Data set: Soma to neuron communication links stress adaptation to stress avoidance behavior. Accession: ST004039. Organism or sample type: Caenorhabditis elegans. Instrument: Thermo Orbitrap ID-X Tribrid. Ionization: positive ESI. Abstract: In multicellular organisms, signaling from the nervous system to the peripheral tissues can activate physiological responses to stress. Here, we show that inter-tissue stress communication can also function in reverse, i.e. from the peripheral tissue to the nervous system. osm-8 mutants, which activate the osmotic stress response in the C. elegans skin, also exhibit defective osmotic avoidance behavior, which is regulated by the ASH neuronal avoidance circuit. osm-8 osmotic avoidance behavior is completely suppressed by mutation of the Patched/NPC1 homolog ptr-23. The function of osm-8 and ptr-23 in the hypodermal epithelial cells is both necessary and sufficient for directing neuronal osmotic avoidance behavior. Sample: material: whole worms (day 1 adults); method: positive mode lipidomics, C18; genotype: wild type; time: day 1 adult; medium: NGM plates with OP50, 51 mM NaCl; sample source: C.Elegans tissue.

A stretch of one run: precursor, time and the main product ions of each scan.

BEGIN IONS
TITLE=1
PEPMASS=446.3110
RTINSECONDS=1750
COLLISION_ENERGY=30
88.1120 100
74.0964 60
123.0797 44
388.6926 43
368.7557 41
269.3003 36
72.9316 34
END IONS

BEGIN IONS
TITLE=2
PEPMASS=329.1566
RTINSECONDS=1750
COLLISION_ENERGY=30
57.6817 100
329.1561 98
64.7053 97
120.1174 84
81.5832 81
261.1541 81
118.7395 74
104.3184 71
END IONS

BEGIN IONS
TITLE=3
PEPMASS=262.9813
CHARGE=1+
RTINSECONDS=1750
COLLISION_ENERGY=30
104.9920 100
169.0860 22
249.8963 18
56.0233 16
END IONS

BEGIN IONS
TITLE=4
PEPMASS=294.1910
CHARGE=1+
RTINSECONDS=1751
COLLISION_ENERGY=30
70.1090 100
74.0261 91
189.5146 90
95.3631 88
86.2242 86
61.5758 84
77.0564 84
130.4558 81
64.7596 76
85.5098 76
END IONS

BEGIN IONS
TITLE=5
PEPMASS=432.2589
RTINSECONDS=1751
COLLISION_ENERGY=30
88.1121 100
99.0438 28
60.5009 19
105.3771 19
54.8339 18
54.7153 17
END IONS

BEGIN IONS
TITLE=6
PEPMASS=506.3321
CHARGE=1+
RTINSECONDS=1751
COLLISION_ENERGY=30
88.1116 100
99.0434 49
390.4237 48
202.8055 42
END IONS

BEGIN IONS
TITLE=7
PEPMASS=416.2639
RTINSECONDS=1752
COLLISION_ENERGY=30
88.1120 100
102.1275 71
277.7197 50
63.9503 48
233.7514 46
225.0650 43
END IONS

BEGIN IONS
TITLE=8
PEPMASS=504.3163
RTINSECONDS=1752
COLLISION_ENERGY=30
88.1119 100
386.1448 88
128.6022 78
150.6104 73
264.7270 71
58.6232 66
END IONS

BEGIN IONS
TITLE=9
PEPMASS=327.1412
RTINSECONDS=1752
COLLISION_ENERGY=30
123.0812 100
228.1931 85
299.9728 78
124.0872 77
183.9620 72
END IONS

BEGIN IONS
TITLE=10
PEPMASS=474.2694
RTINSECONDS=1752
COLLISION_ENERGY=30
85.0647 100
59.0601 93
122.0559 93
199.4743 84
END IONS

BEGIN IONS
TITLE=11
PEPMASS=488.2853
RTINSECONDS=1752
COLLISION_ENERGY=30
88.1122 100
123.0801 42
125.2212 37
63.6780 37
330.4930 36
112.7212 35
177.0922 33
244.3318 33
END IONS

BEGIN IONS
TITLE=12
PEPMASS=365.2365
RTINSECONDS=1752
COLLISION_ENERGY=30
272.0870 100
90.9042 98
123.0796 97
113.8545 80
END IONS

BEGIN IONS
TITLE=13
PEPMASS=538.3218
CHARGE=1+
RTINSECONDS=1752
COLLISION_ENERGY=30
173.6013 100
363.5190 95
63.5371 90
526.0919 82
149.1022 73
END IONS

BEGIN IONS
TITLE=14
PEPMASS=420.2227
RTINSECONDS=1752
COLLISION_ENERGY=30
74.0963 100
97.0648 60
53.3069 56
109.5378 55
148.2302 45
END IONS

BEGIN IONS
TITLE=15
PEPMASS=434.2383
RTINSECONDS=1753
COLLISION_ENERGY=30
74.0961 100
88.1119 90
99.0442 73
115.0755 68
59.0603 52
305.1505 49
315.1461 46
396.1059 46
99.9783 44
END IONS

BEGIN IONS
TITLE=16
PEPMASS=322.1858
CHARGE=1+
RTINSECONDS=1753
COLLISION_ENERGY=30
99.0436 100
185.9094 88
111.0808 82
END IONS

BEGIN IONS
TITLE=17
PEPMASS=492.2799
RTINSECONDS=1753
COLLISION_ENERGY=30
123.0800 100
88.1124 96
363.1692 89
59.0602 83
480.9510 80
58.0176 76
113.0590 71
225.2029 70
67.8937 69
END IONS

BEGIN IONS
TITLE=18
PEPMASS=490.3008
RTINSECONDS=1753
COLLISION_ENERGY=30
88.1121 100
99.0435 38
123.0803 33
197.8932 30
END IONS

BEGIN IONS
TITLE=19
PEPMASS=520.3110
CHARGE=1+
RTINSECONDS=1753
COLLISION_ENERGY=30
88.1116 100
198.9126 64
99.0437 58
102.1276 49
97.0646 48
68.9721 47
92.9485 45
END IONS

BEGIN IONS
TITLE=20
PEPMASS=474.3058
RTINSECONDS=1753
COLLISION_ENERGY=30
88.1121 100
77.4877 90
60.8427 80
426.4591 77
END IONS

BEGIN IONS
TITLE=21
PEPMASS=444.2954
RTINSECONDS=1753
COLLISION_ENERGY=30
88.1120 100
66.2887 40
295.0034 40
117.2979 37
END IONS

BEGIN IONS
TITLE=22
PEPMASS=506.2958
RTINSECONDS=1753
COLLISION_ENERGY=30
97.0646 100
88.1120 95
123.0797 83
75.0909 58
116.1506 57
99.0439 56
372.0260 48
286.7929 45
END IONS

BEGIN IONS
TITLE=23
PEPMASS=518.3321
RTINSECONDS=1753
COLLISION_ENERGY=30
88.1120 100
159.3319 69
351.5801 64
75.9137 64
END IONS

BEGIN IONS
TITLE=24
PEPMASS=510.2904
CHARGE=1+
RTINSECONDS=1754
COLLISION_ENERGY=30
57.9131 100
236.9543 99
177.8776 90
365.6730 85
156.0715 84
END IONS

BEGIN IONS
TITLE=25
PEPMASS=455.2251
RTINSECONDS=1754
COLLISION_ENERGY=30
88.9931 100
66.7977 99
80.2341 95
209.0771 94
62.3811 90
51.9167 83
END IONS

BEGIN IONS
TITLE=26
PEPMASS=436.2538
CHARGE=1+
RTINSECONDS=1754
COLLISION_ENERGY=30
101.0599 100
97.0651 83
70.9993 71
173.8466 69
END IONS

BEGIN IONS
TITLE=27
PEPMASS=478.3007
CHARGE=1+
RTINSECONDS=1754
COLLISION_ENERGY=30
88.1122 100
243.0266 77
70.9650 76
320.7814 72
END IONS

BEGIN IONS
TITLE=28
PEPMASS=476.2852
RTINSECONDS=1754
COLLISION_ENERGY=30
59.0602 100
88.1121 96
97.0645 78
107.8558 71
115.1084 66
58.0218 58
END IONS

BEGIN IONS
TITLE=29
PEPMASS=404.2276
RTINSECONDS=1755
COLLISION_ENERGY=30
88.1119 100
97.0650 45
74.0966 42
239.0106 33
56.0808 31
89.8640 29
END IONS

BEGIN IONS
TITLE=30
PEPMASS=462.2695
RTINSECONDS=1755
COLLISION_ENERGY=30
88.1119 100
99.0439 55
102.1273 54
123.0807 41
59.0602 34
169.0861 32
141.0923 28
END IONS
